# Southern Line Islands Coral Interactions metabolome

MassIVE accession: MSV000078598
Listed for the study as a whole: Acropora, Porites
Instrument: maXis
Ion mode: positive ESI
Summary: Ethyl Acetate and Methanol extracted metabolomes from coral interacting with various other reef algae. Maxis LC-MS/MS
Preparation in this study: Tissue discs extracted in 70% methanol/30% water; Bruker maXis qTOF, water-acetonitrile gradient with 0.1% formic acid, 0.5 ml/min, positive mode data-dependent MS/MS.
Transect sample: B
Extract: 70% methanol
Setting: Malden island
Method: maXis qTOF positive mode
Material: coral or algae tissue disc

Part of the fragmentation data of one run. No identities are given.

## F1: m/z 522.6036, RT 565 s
1) 91.055, 9
2) 113.127, 10
3) 123.119, 17
4) 137.132, 9
5) 165.131, 8
6) 209.071, 8
7) 251.129, 10
8) 263.196, 9
9) 282.317, 8
10) 324.006, 9
11) 354.206, 8
12) 363.280, 8
13) 436.488, 9
14) 448.289, 9
15) 460.315, 8
16) 463.296, 8
17) 464.519, 11
18) 465.524, 9
19) 481.252, 12
20) 486.464, 8
21) 518.104, 12
22) 522.598, 100

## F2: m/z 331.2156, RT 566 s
1) 107.009, 72
2) 109.062, 87
3) 117.077, 69
4) 129.989, 46
5) 167.052, 85
6) 193.174, 100
7) 200.101, 57
8) 200.856, 69
9) 227.985, 8
10) 229.159, 51
11) 235.099, 44
12) 250.142, 43
13) 274.153, 72
14) 275.153, 66
15) 277.174, 38
16) 314.179, 67
17) 329.200, 44

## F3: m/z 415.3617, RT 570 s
1) 105.099, 57
2) 116.052, 54
3) 120.083, 54
4) 121.101, 67
5) 123.076, 59
6) 125.053, 59
7) 135.119, 74
8) 149.095, 100
9) 157.095, 56
10) 171.117, 56
11) 173.096, 59
12) 177.128, 67
13) 185.126, 54
14) 185.148, 65
15) 192.204, 56
16) 195.137, 54
17) 197.049, 56
18) 225.162, 58
19) 318.284, 57
20) 319.179, 58
21) 376.253, 58
22) 413.309, 83

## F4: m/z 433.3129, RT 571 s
1) 113.063, 48
2) 123.113, 41
3) 138.059, 42
4) 158.965, 83
5) 179.065, 41
6) 205.115, 54
7) 209.139, 43
8) 211.124, 41
9) 218.128, 54
10) 226.948, 55
11) 237.104, 42
12) 307.155, 42
13) 331.186, 73
14) 335.148, 43
15) 347.109, 44
16) 371.308, 45
17) 415.275, 43
18) 417.267, 44
19) 430.366, 42
20) 431.261, 100
21) 431.314, 74
22) 431.354, 98

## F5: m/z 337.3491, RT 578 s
1) 93.092, 96
2) 96.094, 75
3) 114.091, 81
4) 116.052, 89
5) 120.990, 65
6) 123.078, 67
7) 130.121, 82
8) 145.097, 74
9) 151.113, 63
10) 181.081, 95
11) 190.832, 100
12) 191.069, 70
13) 193.077, 65
14) 194.093, 72
15) 201.124, 77
16) 205.122, 77
17) 261.145, 70
18) 263.182, 63
19) 265.136, 74
20) 275.129, 81
21) 277.180, 63
22) 335.192, 72

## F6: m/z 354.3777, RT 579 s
1) 109.099, 25
2) 113.069, 31
3) 120.089, 33
4) 122.106, 27
5) 143.083, 28
6) 147.087, 38
7) 151.150, 28
8) 157.087, 36
9) 158.961, 27
10) 164.147, 25
11) 185.054, 36
12) 257.185, 30
13) 266.277, 27
14) 277.130, 33
15) 284.294, 100
16) 285.296, 27
17) 286.290, 31
18) 294.183, 26
19) 297.174, 36
20) 310.254, 27
21) 317.315, 32
22) 338.347, 27

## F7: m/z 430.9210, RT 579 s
1) 105.064, 14
2) 123.125, 16
3) 139.111, 14
4) 158.965, 53
5) 165.125, 20
6) 191.101, 15
7) 222.118, 16
8) 226.952, 100
9) 243.212, 15
10) 275.169, 17
11) 293.170, 15
12) 316.178, 14
13) 331.170, 13
14) 366.332, 18
15) 371.750, 21
16) 372.222, 14
17) 389.278, 18
18) 428.231, 14
19) 429.175, 14
20) 429.287, 28
21) 429.316, 26
22) 429.372, 15

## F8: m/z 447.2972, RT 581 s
1) 121.064, 13
2) 136.049, 12
3) 152.153, 11
4) 153.087, 10
5) 174.138, 13
6) 174.940, 11
7) 221.190, 11
8) 225.112, 12
9) 239.160, 11
10) 242.927, 13
11) 275.125, 12
12) 313.210, 11
13) 357.187, 12
14) 359.291, 14
15) 395.785, 15
16) 399.241, 11
17) 400.248, 11
18) 429.785, 13
19) 445.237, 19
20) 445.282, 22
21) 445.363, 37
22) 447.291, 100

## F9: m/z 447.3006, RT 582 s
1) 151.109, 29
2) 180.154, 25
3) 207.133, 27
4) 209.080, 24
5) 233.105, 25
6) 242.924, 29
7) 248.129, 24
8) 253.136, 27
9) 291.115, 25
10) 294.184, 29
11) 307.196, 29
12) 337.200, 25
13) 345.141, 25
14) 345.187, 50
15) 399.237, 45
16) 407.167, 25
17) 419.252, 33
18) 445.198, 25
19) 445.253, 52
20) 445.282, 53
21) 445.335, 100
22) 445.366, 54

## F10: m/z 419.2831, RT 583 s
1) 109.103, 53
2) 122.056, 43
3) 149.090, 45
4) 149.129, 45
5) 165.123, 49
6) 167.031, 45
7) 184.070, 51
8) 187.126, 43
9) 211.099, 51
10) 217.089, 49
11) 248.198, 61
12) 249.188, 51
13) 303.109, 46
14) 305.209, 44
15) 307.160, 47
16) 359.275, 49
17) 362.201, 43
18) 371.244, 46
19) 385.268, 44
20) 401.264, 44
21) 417.171, 56
22) 417.367, 100

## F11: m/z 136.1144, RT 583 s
1) 91.053, 35
2) 92.062, 36
3) 106.067, 40
4) 107.067, 28
5) 108.068, 33
6) 109.845, 13
7) 120.082, 44
8) 121.086, 100
9) 122.087, 40
10) 123.087, 39
11) 130.141, 12
12) 134.094, 25

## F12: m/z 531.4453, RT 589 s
1) 107.044, 22
2) 113.055, 23
3) 123.042, 35
4) 136.114, 23
5) 163.076, 24
6) 191.182, 23
7) 193.100, 28
8) 260.953, 27
9) 265.091, 22
10) 277.135, 22
11) 317.175, 37
12) 363.171, 42
13) 417.376, 22
14) 418.392, 32
15) 472.397, 29
16) 505.184, 24
17) 524.421, 24
18) 528.416, 33
19) 528.557, 57
20) 529.432, 100
21) 529.447, 73
22) 529.556, 26
